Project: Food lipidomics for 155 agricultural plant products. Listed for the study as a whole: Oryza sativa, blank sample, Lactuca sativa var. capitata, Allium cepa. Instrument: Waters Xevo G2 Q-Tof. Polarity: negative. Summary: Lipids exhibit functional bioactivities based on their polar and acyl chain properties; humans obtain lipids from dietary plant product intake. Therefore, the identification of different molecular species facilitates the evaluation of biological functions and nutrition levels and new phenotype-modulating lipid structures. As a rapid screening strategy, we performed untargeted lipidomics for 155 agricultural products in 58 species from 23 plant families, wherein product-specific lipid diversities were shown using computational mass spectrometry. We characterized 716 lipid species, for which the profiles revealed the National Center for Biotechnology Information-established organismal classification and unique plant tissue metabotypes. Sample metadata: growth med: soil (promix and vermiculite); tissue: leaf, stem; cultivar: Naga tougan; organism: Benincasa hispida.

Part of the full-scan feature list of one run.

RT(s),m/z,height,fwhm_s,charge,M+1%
178,923.4555,2.6e2,3,-,-
178,905.4809,2.0e2,3,-,-
179,513.3126,7.4e2,3,-,-
179,106.0412,2.3e2,3,-,-
179,120.0543,2.0e2,3,-,-
180,829.5241,3.8e2,3,-,-
180,757.4726,3.3e2,4,-,-
180,907.4503,3.0e2,1,-,-
180,320.7209,2.8e2,3,-,-
180,768.4909,2.3e2,4,-,-
180,950.5132,6.0e2,4,-,-
180,887.4877,6.0e2,3,-,-
180,148.0524,3.5e2,3,-,-
180,123.0562,2.0e2,4,-,-
180,833.5235,7.7e2,3,-,-
180,874.5377,4.3e2,4,-,-
180,255.8169,4.0e2,4,-,-
180,834.5114,4.0e2,5,-,-
180,107.0268,2.8e2,2,-,-
180,889.4623,2.4e2,3,-,-
180,948.4828,2.0e2,5,-,-
181,947.5027,6.3e2,2,-,-
181,844.5044,3.9e2,3,-,-
181,850.4984,6.9e2,3,-,-
181,257.8195,3.1e2,2,-,-
181,671.4726,3.0e2,2,-,-
181,162.8378,2.0e2,1,-,-
181,134.0384,3.2e2,2,-,-
181,695.4690,2.3e2,3,-,-
181,609.3852,2.2e2,1,-,-
182,221.8421,5.8e2,5,-,-
182,160.8421,2.0e2,3,-,-
182,1008.5924,2.4e2,4,-,-
183,144.8842,2.7e2,2,-,-
183,958.6014,4.8e2,2,-,-
183,121.0394,3.4e2,3,-,-
183,693.4574,2.6e2,2,-,-
183,200.8603,2.4e2,1,-,-
183,857.5332,2.3e2,6,-,-
183,670.4693,2.0e2,4,-,-
184,823.4755,4.5e2,2,-,-
184,820.5429,2.5e2,4,-,-
184,255.8237,2.4e2,3,-,-
184,694.4546,2.0e2,3,-,-
184,199.8063,7.1e2,5,-,-
184,866.5938,3.3e2,3,-,-
184,974.5894,2.6e2,2,-,-
184,931.6160,2.2e2,7,-,-
184,695.4620,2.1e2,2,-,-
184,824.4695,7.2e2,3,-,-
184,991.5925,5.2e2,4,-,-
184,180.8438,5.1e2,3,-,-
184,958.6148,4.9e2,5,1,42
184,844.5411,3.8e2,3,-,-
184,981.5650,3.7e2,1,-,-
184,221.8390,2.2e2,3,-,-
184,142.8842,2.2e2,4,-,-
185,930.5986,4.3e2,3,-,-
185,936.5889,2.4e2,5,-,-
185,148.0543,2.0e2,4,-,-
185,975.5893,4.1e2,5,1,83
185,822.5385,3.5e2,4,-,-
185,912.5901,3.4e2,7,-,-
185,956.5319,3.3e2,3,-,-
185,929.5804,2.7e2,5,-,-
185,927.5575,2.6e2,3,-,-
185,998.5516,2.6e2,5,-,-
185,959.4845,2.2e2,3,-,-
186,824.5380,6.2e2,6,-,-
186,926.5380,4.0e2,2,-,-
186,992.5884,3.4e2,5,-,-
186,148.0482,3.3e2,2,-,-
186,938.5702,4.0e2,5,-,-
187,221.8473,2.7e2,4,-,-
187,965.5589,2.2e2,4,-,-
187,672.4694,2.2e2,6,-,-
188,832.5400,3.9e2,5,1,47
188,811.4644,3.5e2,5,-,-
188,884.5727,3.2e2,5,-,-
188,633.4482,2.3e2,2,-,-
188,805.5277,6.5e2,3,-,-
188,636.4122,5.2e2,4,-,-
188,806.5148,4.5e2,3,-,-
188,136.0513,2.5e2,7,-,-
188,921.5465,2.3e2,3,-,-
189,825.4962,5.6e2,4,1,52
189,828.5012,3.4e2,4,-,-
189,144.9219,3.0e2,6,-,-
189,672.4830,2.6e2,5,-,-
189,839.5313,4.3e2,3,-,-
189,845.5001,1.9e2,5,-,-
190,669.4498,4.3e2,9,-,-
190,144.8839,3.2e2,6,-,-
190,841.5514,2.2e2,3,-,-
190,852.5013,5.2e2,2,-,-
190,854.5420,4.9e2,4,-,-
190,612.3998,2.6e2,3,-,-
191,790.5219,3.0e2,4,-,-
191,693.4599,2.6e2,5,-,-
192,713.4294,2.3e2,3,-,-
192,905.4730,6.0e2,6,-,-
193,939.4089,4.1e2,4,-,-
193,981.3722,3.6e2,3,-,-
194,842.5944,4.9e2,6,-,-
194,691.4416,2.4e2,4,-,-
195,299.2024,2.7e2,10,-,-
195,800.5496,6.5e2,6,-,-
195,123.0550,2.0e2,4,-,-
196,943.5183,5.9e2,3,1,49
196,873.5713,5.2e2,5,-,-
197,970.5469,6.0e2,3,-,-
197,636.4167,5.9e2,4,-,-
198,861.5669,3.1e2,3,-,-
198,691.4279,3.1e2,2,-,-
199,746.5133,3.4e2,2,-,-
199,637.4181,2.6e2,5,-,-
199,320.7168,2.4e2,3,-,-
199,861.5846,2.3e2,5,-,-
199,815.4947,7.8e2,4,-,-
199,109.0412,7.2e2,20,-,-
199,830.5472,3.2e2,2,-,-
199,148.0508,2.4e2,1,-,-
199,840.5463,7.8e2,2,-,-
199,671.4611,5.9e2,4,-,-
199,791.5266,5.1e2,3,-,-
199,693.4499,3.0e2,3,-,-
199,739.5156,2.4e2,1,-,-
199,197.8093,7.7e2,4,-,-
199,195.8150,6.3e2,4,-,-
199,219.8483,6.1e2,3,-,-
199,836.4273,3.1e2,2,-,-
199,144.8805,2.5e2,4,-,-
199,775.5400,2.5e2,2,-,-
200,121.0435,3.2e2,3,-,-
200,834.4593,2.8e2,3,-,-
200,137.0381,2.4e2,3,-,-
200,101.9334,3.3e2,7,-,-
200,819.4864,3.1e2,3,-,-
200,912.5903,2.8e2,1,-,-
200,134.0376,2.4e2,9,-,-
200,804.4945,2.7e2,6,-,-
200,159.9778,2.2e2,12,-,-
201,1187.8508,6.5e2,3,-,-
201,624.4560,7.4e2,5,-,-
201,660.4519,5.2e2,3,-,-
201,137.0088,3.8e2,6,-,-
201,715.4666,3.5e2,7,-,-
201,322.7110,2.7e2,4,-,-
202,635.4572,7.5e2,4,1,49
202,320.7213,3.0e2,6,-,-
202,123.0547,2.8e2,4,-,-
202,664.4450,2.0e2,6,-,-
203,979.5566,4.4e2,6,-,-
203,959.5564,3.1e2,6,-,-
203,102.9340,2.1e2,4,-,-
204,980.5813,4.2e2,8,-,-
204,144.8809,2.8e2,6,-,-
206,953.4835,4.3e2,5,-,-
206,727.4571,4.0e2,5,-,-
207,946.5385,6.0e2,4,-,-
207,669.4473,4.9e2,8,-,-
208,806.4937,5.7e2,3,-,-
208,219.8426,5.0e2,4,-,-
208,945.5358,4.6e2,3,-,-
208,909.5562,4.1e2,4,-,-
208,199.8057,3.4e2,6,-,-
208,671.4737,2.7e2,5,-,-
208,1013.5442,2.7e2,3,-,-
208,997.5469,6.8e2,4,-,-
208,805.4886,6.0e2,5,-,-
208,142.8799,3.7e2,3,-,-
208,835.5229,3.7e2,5,-,-
208,958.5798,2.4e2,3,-,-
208,180.8389,6.2e2,18,-,-
208,830.5021,5.2e2,4,-,-
208,195.8127,5.0e2,8,-,-
208,693.4469,3.1e2,4,-,-
208,670.4580,3.0e2,3,-,-
209,761.5039,6.7e2,3,-,-
209,568.4281,4.3e2,3,-,-
209,121.0438,4.2e2,7,-,-
209,809.5208,2.6e2,4,-,-
209,808.4943,5.9e2,10,-,-
209,729.4689,3.4e2,3,-,-
210,973.5567,6.5e2,11,-,-
210,1034.5466,2.7e2,5,-,-
210,136.0506,2.4e2,23,-,-
211,1001.5720,3.2e2,9,-,-
219,887.3484,3.9e2,13,-,-
221,810.5204,6.5e2,6,-,-
221,764.5190,3.2e2,17,-,-
221,1584.0279,2.3e2,13,-,-
223,1001.5858,5.8e2,8,-,-
223,1451.9701,5.2e2,10,-,-
224,931.4964,4.1e2,13,-,-
224,711.4751,2.6e2,9,-,-
226,972.6103,3.2e2,13,-,-
230,1523.0230,6.4e2,17,-,-
230,874.5628,4.4e2,12,-,-
230,698.4715,3.5e2,7,-,-
232,949.5657,7.1e2,10,-,-
234,109.0397,3.6e2,21,-,-
236,1474.0248,4.0e2,16,-,-
236,1475.0586,4.0e2,10,-,-
236,889.3878,2.5e2,25,-,-
238,1503.0633,7.8e2,6,1,52
242,485.2835,2.1e2,10,-,-
242,795.5163,2.0e2,10,-,-
244,759.5234,6.7e2,17,1,57
246,850.5716,4.4e2,11,-,-
246,136.0522,4.0e2,8,-,-
248,852.5722,5.8e2,11,-,-
248,683.4764,2.6e2,8,-,-
249,793.5448,5.5e2,8,-,-
249,918.6509,4.9e2,4,-,-
249,853.5589,3.1e2,6,-,-
249,726.5063,3.0e2,15,-,-
249,818.5828,2.4e2,4,-,-
250,751.5300,7.3e2,9,-,-
250,811.5604,6.8e2,4,-,-
250,130.0405,2.5e2,17,-,-
253,1582.1236,3.8e2,7,-,-
255,688.5106,2.7e2,11,-,-
257,109.0403,7.7e2,16,-,-
257,938.5429,6.6e2,8,-,-
257,1507.0775,6.5e2,9,-,-
257,299.2028,3.3e2,8,-,-
258,322.7171,2.9e2,7,-,-
259,1533.1139,7.0e2,7,1,101
259,866.5714,5.6e2,7,-,-
259,839.5526,5.3e2,5,-,-
259,843.5569,3.4e2,11,-,-
259,745.4993,2.7e2,8,-,-
259,1532.0909,2.1e2,7,-,-
261,746.5749,4.7e2,7,-,-
261,769.5603,4.4e2,5,-,-
261,1588.1333,3.7e2,8,-,-
262,811.5690,5.6e2,8,-,-
262,983.5003,5.0e2,8,-,-
263,1524.1052,4.6e2,5,-,-
263,1586.1399,3.0e2,11,-,-
263,121.0415,2.0e2,8,-,-
264,795.5686,5.6e2,6,-,-
264,824.5481,5.6e2,5,-,-
264,820.5461,3.8e2,8,-,-
264,144.8826,3.6e2,23,-,-
264,693.4519,3.1e2,5,-,-
265,838.5757,7.1e2,6,-,-
265,792.5402,3.5e2,6,-,-
266,100.9334,6.4e2,18,-,-
266,688.4979,4.0e2,5,-,-
266,923.5137,3.4e2,8,-,-
267,976.5344,7.0e2,4,-,-
267,972.5237,5.3e2,8,-,-
267,1594.0072,2.9e2,6,-,-
267,144.8785,2.6e2,10,-,-
268,1006.5294,7.2e2,5,-,-
269,807.5873,2.1e2,10,-,-
270,1014.5544,6.8e2,9,1,86
270,199.8064,6.5e2,9,-,-
270,1051.4400,6.0e2,7,-,-
270,1070.5293,5.2e2,7,-,-
270,1036.5314,3.4e2,12,-,-
270,134.8946,3.2e2,5,-,-
270,320.7187,2.1e2,5,-,-
271,806.5724,6.5e2,7,-,-
271,945.4927,5.1e2,7,-,-
271,1085.3590,4.5e2,6,-,-
271,996.5073,4.1e2,7,-,-
271,1045.5356,3.8e2,7,-,-
271,1030.5376,3.6e2,9,-,-
271,1041.5440,2.8e2,8,-,-
272,975.5194,6.4e2,9,-,-
272,1021.5163,6.2e2,9,-,-
272,1005.5342,5.1e2,8,-,-
272,219.8482,4.0e2,8,-,-
272,998.5279,3.7e2,9,-,-
272,1008.5434,3.0e2,6,-,-
272,1031.5607,2.9e2,9,-,-
275,816.5466,6.9e2,5,-,-
275,689.5186,3.7e2,10,-,-
275,794.5448,3.5e2,9,-,-
276,844.6078,3.8e2,8,-,-
276,812.5428,3.0e2,7,-,-
276,740.5340,2.1e2,4,-,-
277,845.6118,4.3e2,5,-,-
277,671.4604,3.8e2,9,-,-
277,813.5641,3.4e2,8,-,-
277,965.6316,3.4e2,6,-,-
277,1006.6354,2.6e2,5,-,-
277,584.5306,5.1e2,4,-,-
277,124.0557,3.4e2,5,-,-
277,142.8795,3.1e2,5,-,-
277,842.4556,2.1e2,3,-,-
278,833.5957,7.0e2,8,-,-
278,868.5834,5.4e2,4,-,-
278,505.4297,4.2e2,4,-,-
278,854.5814,3.5e2,5,-,-
278,659.4948,2.0e2,4,-,-
279,669.4530,5.1e2,21,-,-
279,812.5616,4.2e2,7,-,-
279,870.5859,2.8e2,7,-,-
279,137.0089,2.2e2,9,-,-
280,898.5850,5.7e2,7,-,-
280,822.5475,5.1e2,8,-,-
280,883.5621,3.5e2,4,-,-
280,882.5544,3.3e2,8,-,-
280,873.6137,2.9e2,7,-,-
280,857.6188,4.3e2,5,-,-
280,747.5157,3.6e2,7,-,-
280,671.4783,3.0e2,4,-,-
280,966.5084,2.2e2,3,-,-
281,367.3545,6.0e2,6,-,-
281,1011.5225,5.6e2,6,-,-
281,848.5807,5.5e2,6,-,-
281,714.4996,2.6e2,4,-,-
281,873.5961,2.4e2,4,-,-
282,818.5891,7.2e2,6,1,47
282,814.5606,6.4e2,2,1,59
282,944.5644,3.7e2,4,-,-
282,874.6002,2.7e2,7,-,-
282,691.4235,2.4e2,5,-,-
282,800.5470,7.4e2,18,-,-
282,826.5593,5.2e2,4,-,-
282,844.5964,4.3e2,8,-,-
282,144.8823,4.2e2,4,-,-
283,991.6585,6.3e2,5,-,-
283,693.4567,3.4e2,4,-,-
284,732.5817,2.1e2,3,-,-
285,1017.5410,5.7e2,5,-,-
285,1018.5288,3.6e2,6,-,-
285,996.5311,3.2e2,8,-,-
285,975.5253,2.7e2,6,1,75
285,1064.5101,2.2e2,5,-,-
286,845.5865,5.3e2,3,-,-
286,1069.4941,4.3e2,5,-,-
286,1004.5050,4.2e2,5,-,-
286,1015.5345,4.0e2,6,-,-
286,995.5144,3.9e2,7,-,-
287,829.5953,6.6e2,8,-,-
287,971.5083,6.5e2,6,-,-
287,981.5111,2.8e2,6,-,-
287,715.5059,2.3e2,4,-,-
287,961.6955,2.1e2,5,-,-
288,501.4024,6.4e2,4,-,-
288,199.8042,5.5e2,7,-,-
288,299.2022,3.2e2,4,-,-
288,846.5885,3.1e2,5,-,-
288,747.5212,2.5e2,5,-,-
288,107.0245,2.3e2,10,-,-
288,1000.5359,2.3e2,6,-,-
289,844.5872,6.2e2,6,-,-
289,817.5597,4.6e2,6,-,-
289,898.6748,3.7e2,4,-,-
289,714.5095,3.3e2,4,-,-
289,320.7139,2.4e2,4,-,-
289,967.5082,2.3e2,4,-,-
290,1585.2001,3.7e2,4,-,-
290,824.5650,2.5e2,7,-,-
290,944.5885,2.1e2,9,-,-
290,999.5204,5.4e2,8,-,-
290,818.5632,5.1e2,6,-,-
290,819.5506,4.7e2,2,-,-
290,854.6151,4.6e2,3,-,-
290,903.6590,3.2e2,5,-,-
290,873.5932,2.9e2,9,-,-
291,820.5644,6.5e2,6,-,-
291,124.0485,2.5e2,3,-,-
291,829.5836,7.6e2,6,-,-
291,101.9361,3.1e2,3,-,-
292,110.0354,2.1e2,2,-,-
292,904.6575,2.0e2,3,-,-
292,1000.5394,4.4e2,1,-,-
292,803.5580,4.4e2,3,-,-
292,324.7137,2.1e2,4,-,-
292,928.6480,5.2e2,2,-,-
292,774.5912,3.8e2,2,-,-
292,848.5974,3.8e2,7,-,-
293,806.5924,6.0e2,3,-,-
293,826.5642,3.8e2,6,-,-
293,805.5923,3.0e2,3,-,-
293,1013.5190,2.7e2,2,-,-
293,159.9785,2.4e2,2,-,-
293,776.6126,6.9e2,2,-,-
293,180.8424,4.9e2,2,-,-
293,509.4867,4.4e2,2,-,-
293,824.5413,3.5e2,4,-,-
293,812.5568,2.3e2,3,-,-
293,671.4672,4.2e2,8,-,-
293,693.4510,4.0e2,3,-,-
293,821.5730,3.6e2,1,-,-
293,834.6136,2.3e2,2,-,-
293,472.3956,2.3e2,2,-,-
293,845.5709,7.5e2,2,1,50
293,870.5885,4.4e2,1,-,-
293,819.5560,3.8e2,3,-,-
294,814.5629,4.9e2,4,1,65
294,1001.5261,3.7e2,1,-,-
294,121.0396,2.0e2,3,-,-
294,1049.4892,2.2e2,3,-,-
